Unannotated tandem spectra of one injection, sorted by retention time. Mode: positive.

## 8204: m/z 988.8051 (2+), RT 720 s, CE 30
m/z = 429.0891 369.1218 359.0285 356.0705 355.0703 300.0625 299.0618 295.1033 285.0095 240.0959 239.0951 226.0435 225.0430 221.0845 167.0555 149.0450 91.0575 73.0469
Abundance = 142 132 230 120 340 165 588 201 152 231 999 115 619 198 554 168 396 280

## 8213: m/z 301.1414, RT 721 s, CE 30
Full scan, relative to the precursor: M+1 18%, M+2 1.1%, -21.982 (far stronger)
m/z = 301.1422 106.0650
Abundance = 999 6

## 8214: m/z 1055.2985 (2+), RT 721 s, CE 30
m/z = 429.0889 371.1012 360.0292 359.0286 356.0706 355.0701 300.0623 299.0618 285.0098 240.0959 239.0951 225.0429 223.0638 221.0846 167.0555 149.0450 91.0575 73.0469
Abundance = 319 121 143 562 237 903 217 999 348 132 856 557 253 132 493 133 517 301

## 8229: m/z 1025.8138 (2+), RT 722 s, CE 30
m/z = 429.0889 369.1221 359.0286 356.0710 355.0700 300.0626 299.0619 295.1034 285.0097 240.0958 239.0951 226.0434 225.0430 221.0845 167.0555 149.0450 91.0575 73.0469
Abundance = 119 110 224 105 300 155 560 193 147 200 999 106 575 130 543 123 382 259

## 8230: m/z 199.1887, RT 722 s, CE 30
m/z = 199.1889 82.9449 80.9480 74.0965
Abundance = 999 8 14 17

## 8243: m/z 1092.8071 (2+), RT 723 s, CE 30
m/z = 429.0887 360.0289 359.0284 357.0682 356.0707 355.0700 300.0623 299.0616 285.0095 240.0956 239.0949 225.0427 223.0634 221.0844 167.0554 149.0448 91.0574 73.0469
Abundance = 317 155 504 144 290 843 262 999 348 170 856 579 228 159 501 157 527 382

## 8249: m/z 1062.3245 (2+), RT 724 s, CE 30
m/z = 429.0891 369.1223 359.0286 356.0710 355.0702 300.0627 299.0619 295.1035 285.0097 240.0958 239.0951 226.0432 225.0430 221.0845 167.0555 149.0450 91.0575 73.0469
Abundance = 114 113 267 95 375 125 619 186 153 170 999 87 658 179 552 154 412 248

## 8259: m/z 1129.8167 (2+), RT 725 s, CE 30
m/z = 429.0885 371.1008 360.0288 359.0282 356.0705 355.0699 300.0621 299.0616 285.0094 240.0955 239.0948 225.0426 223.0634 221.0844 167.0553 149.0448 91.0574 73.0468
Abundance = 350 161 153 485 290 889 255 999 360 173 864 593 216 192 483 151 555 356

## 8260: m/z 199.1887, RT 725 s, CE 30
m/z = 199.1888 100.0758 80.9478 74.0968
Abundance = 999 9 11 13

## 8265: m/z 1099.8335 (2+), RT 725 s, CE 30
m/z = 429.0890 369.1220 359.0285 356.0709 355.0701 300.0623 299.0618 295.1033 285.0096 240.0958 239.0950 226.0434 225.0429 221.0845 167.0555 149.0449 91.0574 73.0469
Abundance = 147 142 228 119 362 151 567 231 130 206 999 96 573 192 488 134 349 197

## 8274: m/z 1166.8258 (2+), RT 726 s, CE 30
m/z = 429.0884 371.1007 360.0286 359.0281 356.0704 355.0698 300.0621 299.0614 285.0093 240.0954 239.0947 225.0426 223.0633 221.0842 167.0553 149.0447 91.0573 73.0468
Abundance = 297 122 154 520 254 845 238 999 373 176 904 600 184 139 550 125 607 342

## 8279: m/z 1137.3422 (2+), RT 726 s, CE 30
m/z = 429.0889 369.1222 359.0284 356.0707 355.0701 300.0623 299.0617 295.1033 285.0094 241.0924 240.0958 239.0950 225.0430 221.0845 167.0555 149.0449 91.0575 73.0469
Abundance = 121 122 215 131 322 167 573 215 149 118 238 999 578 209 529 167 401 250

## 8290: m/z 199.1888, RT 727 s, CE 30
m/z = 199.1888 100.0757 83.0855 80.9482 74.0966
Abundance = 999 8 8 16 17

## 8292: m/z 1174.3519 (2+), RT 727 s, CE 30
m/z = 429.0890 369.1221 359.0284 356.0707 355.0700 300.0622 299.0617 295.1032 285.0095 240.0957 239.0950 226.0433 225.0429 221.0844 167.0555 149.0449 91.0574 73.0469
Abundance = 125 121 217 120 326 167 565 204 143 220 999 109 582 156 534 122 382 202

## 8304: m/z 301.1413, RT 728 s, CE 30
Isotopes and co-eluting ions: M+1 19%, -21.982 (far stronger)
m/z = 301.1424 106.0650
Abundance = 999 7

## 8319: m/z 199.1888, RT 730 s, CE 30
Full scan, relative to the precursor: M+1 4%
m/z = 199.1889 100.0755 80.9479 74.0965
Abundance = 999 8 12 17

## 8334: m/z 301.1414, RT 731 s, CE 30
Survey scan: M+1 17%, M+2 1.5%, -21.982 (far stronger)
m/z = 301.1424 106.0651
Abundance = 999 11

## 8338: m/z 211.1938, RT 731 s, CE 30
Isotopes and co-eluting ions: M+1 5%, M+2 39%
m/z = 88.1122
Abundance = 999

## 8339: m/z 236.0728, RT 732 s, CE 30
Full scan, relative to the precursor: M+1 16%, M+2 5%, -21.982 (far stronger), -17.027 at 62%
m/z = 236.0739 219.0475 213.0836 213.0580 171.1212 141.0012 139.0390 135.0844 133.1053 104.0708 95.0496 73.8967
Abundance = 160 780 201 63 187 193 32 58 142 999 37 32

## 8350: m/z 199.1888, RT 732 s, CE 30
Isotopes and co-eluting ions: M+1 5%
m/z = 199.1888 100.0758 80.9480 74.0966
Abundance = 999 8 9 17

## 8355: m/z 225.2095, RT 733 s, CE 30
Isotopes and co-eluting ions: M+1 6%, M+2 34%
m/z = 102.1278 88.1122
Abundance = 999 198

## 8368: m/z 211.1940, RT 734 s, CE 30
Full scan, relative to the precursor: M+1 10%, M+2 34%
m/z = 88.1122
Abundance = 999

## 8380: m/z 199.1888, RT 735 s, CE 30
m/z = 199.1889 100.0758 80.9479 74.0966
Abundance = 999 8 11 18

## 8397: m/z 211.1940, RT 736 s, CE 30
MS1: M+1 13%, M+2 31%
m/z = 88.1122
Abundance = 999

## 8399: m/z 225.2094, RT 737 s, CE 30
m/z = 102.1279 88.1122
Abundance = 999 186

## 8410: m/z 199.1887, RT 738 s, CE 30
m/z = 199.1889 100.0757 82.9450 80.9479 74.0965
Abundance = 999 7 7 14 15

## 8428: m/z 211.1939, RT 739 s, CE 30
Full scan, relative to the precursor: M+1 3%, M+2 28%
m/z = 88.1122
Abundance = 999

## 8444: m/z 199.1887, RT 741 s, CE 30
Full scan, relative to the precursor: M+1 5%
m/z = 199.1889 82.9449 80.9479 74.0965
Abundance = 999 9 15 16

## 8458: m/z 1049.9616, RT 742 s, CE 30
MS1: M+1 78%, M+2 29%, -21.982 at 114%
m/z = 1049.9604 681.6151 637.6271 262.4751 116.6676 116.6570
Abundance = 999 76 89 13 12 38

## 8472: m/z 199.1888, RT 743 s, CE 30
m/z = 199.1888 100.0760 82.9450 80.9481 74.0966
Abundance = 999 7 8 13 14

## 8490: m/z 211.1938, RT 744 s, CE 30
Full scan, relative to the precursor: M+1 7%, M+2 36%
m/z = 88.1122
Abundance = 999

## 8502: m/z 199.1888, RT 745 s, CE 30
m/z = 199.1889 100.0757 82.9450 80.9480 74.0967
Abundance = 999 7 14 23 13

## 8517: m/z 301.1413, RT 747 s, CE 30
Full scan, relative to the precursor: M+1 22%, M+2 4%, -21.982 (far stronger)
m/z = 301.1422 300.9926
Abundance = 999 7

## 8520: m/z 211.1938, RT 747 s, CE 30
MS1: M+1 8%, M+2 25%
m/z = 88.1122
Abundance = 999

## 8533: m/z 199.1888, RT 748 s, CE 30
m/z = 199.1888 82.9450 80.9479 74.0965
Abundance = 999 13 31 14

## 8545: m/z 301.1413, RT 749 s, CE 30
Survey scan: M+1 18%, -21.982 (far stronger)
m/z = 301.1421 219.1612
Abundance = 999 5

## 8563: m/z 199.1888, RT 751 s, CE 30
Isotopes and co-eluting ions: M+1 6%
m/z = 199.1889 82.9450 80.9480 74.0965
Abundance = 999 21 38 13

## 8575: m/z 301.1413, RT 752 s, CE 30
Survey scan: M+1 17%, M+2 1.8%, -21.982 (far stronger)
m/z = 301.1419 219.1496
Abundance = 999 5

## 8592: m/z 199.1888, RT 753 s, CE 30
m/z = 199.1889 82.9452 80.9480 74.0966
Abundance = 999 23 34 13

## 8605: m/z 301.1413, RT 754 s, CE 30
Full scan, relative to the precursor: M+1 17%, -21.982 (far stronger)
m/z = 301.1420
Abundance = 999

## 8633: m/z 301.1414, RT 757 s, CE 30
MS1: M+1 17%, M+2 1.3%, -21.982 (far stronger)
m/z = 301.1420
Abundance = 999

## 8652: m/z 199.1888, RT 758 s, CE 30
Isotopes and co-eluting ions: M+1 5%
m/z = 199.1889 100.0755 82.9450 80.9480 74.0965
Abundance = 999 7 17 38 14

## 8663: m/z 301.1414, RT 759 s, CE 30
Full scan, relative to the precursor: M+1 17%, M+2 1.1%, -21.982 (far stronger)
m/z = 301.1420
Abundance = 999

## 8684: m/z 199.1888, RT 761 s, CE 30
m/z = 199.1889 82.9449 80.9480 74.0965
Abundance = 999 23 45 13

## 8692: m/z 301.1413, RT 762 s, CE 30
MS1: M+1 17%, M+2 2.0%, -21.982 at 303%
m/z = 301.1418
Abundance = 999

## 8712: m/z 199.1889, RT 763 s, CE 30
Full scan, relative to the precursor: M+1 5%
m/z = 199.1889 100.0756 74.0964
Abundance = 999 7 17

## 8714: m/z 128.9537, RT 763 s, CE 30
m/z = 128.9536 112.1117 112.0992 111.0917
Abundance = 999 19 15 49

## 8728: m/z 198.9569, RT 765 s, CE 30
m/z = 74.0967
Abundance = 999

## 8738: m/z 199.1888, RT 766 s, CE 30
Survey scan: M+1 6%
m/z = 199.1888 100.0756 74.0965
Abundance = 999 8 17

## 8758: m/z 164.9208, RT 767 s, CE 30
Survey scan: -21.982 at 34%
m/z = 164.9195 148.0870 144.1392 124.0865 107.0599
Abundance = 999 116 13 31 67

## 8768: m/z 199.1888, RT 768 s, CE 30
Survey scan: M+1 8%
m/z = 199.1889 74.0966
Abundance = 999 17

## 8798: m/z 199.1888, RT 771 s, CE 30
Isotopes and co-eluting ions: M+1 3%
m/z = 199.1889 100.0759 83.0855 74.0966
Abundance = 999 7 7 15

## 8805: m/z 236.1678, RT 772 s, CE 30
m/z = 236.1681 219.1872 219.0480 171.1195 141.0004 135.0836 133.1048 131.0935 104.0707 90.9768
Abundance = 371 58 612 177 119 50 64 32 999 34

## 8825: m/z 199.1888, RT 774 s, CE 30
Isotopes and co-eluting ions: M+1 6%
m/z = 199.1889 74.0964
Abundance = 999 14

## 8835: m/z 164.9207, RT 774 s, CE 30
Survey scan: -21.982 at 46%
m/z = 164.9190 148.0870 124.0870 107.0604 83.0602
Abundance = 999 253 58 155 49

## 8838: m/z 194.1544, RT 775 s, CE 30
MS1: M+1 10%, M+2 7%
m/z = 194.1541 135.0442 104.0703 98.0602
Abundance = 999 35 10 15

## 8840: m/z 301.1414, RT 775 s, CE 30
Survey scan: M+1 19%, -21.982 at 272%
m/z = 301.1433 273.0391 219.1915 174.0564 170.9585 164.9207 106.0651 94.8908 82.9447 80.9480
Abundance = 999 9 16 13 12 81 14 9 13 11

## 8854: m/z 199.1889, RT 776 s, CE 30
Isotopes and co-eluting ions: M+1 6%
m/z = 199.1890 74.0966
Abundance = 999 16

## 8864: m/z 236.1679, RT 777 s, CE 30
m/z = 236.1678 224.1616 219.0478 171.1200 157.1467 143.0891 141.0008 135.0839 133.1050 104.0707 95.0497 83.0870
Abundance = 449 29 618 146 32 31 115 106 96 999 37 28

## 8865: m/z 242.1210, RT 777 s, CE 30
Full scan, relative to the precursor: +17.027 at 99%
m/z = 242.1209 219.1954 211.7709 196.0792 106.0654
Abundance = 999 13 9 18 139

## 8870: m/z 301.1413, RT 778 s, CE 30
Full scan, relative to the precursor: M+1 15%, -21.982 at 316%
m/z = 301.1437 266.2223 219.2066 219.1867 164.9205 106.0649 82.9451
Abundance = 999 12 13 14 74 19 17

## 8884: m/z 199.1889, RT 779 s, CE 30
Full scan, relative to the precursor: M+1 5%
m/z = 199.1889 100.0759 84.9596 74.0967
Abundance = 999 8 7 15

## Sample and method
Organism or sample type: Arabidopsis thaliana
Instrument: Thermo Q Exactive HF hybrid Orbitrap
Material: plant tissue
Method: lipidomics, CSH C18, positive mode
Dataset: Arabidopsis Nit1 knockout metabolomics
Repository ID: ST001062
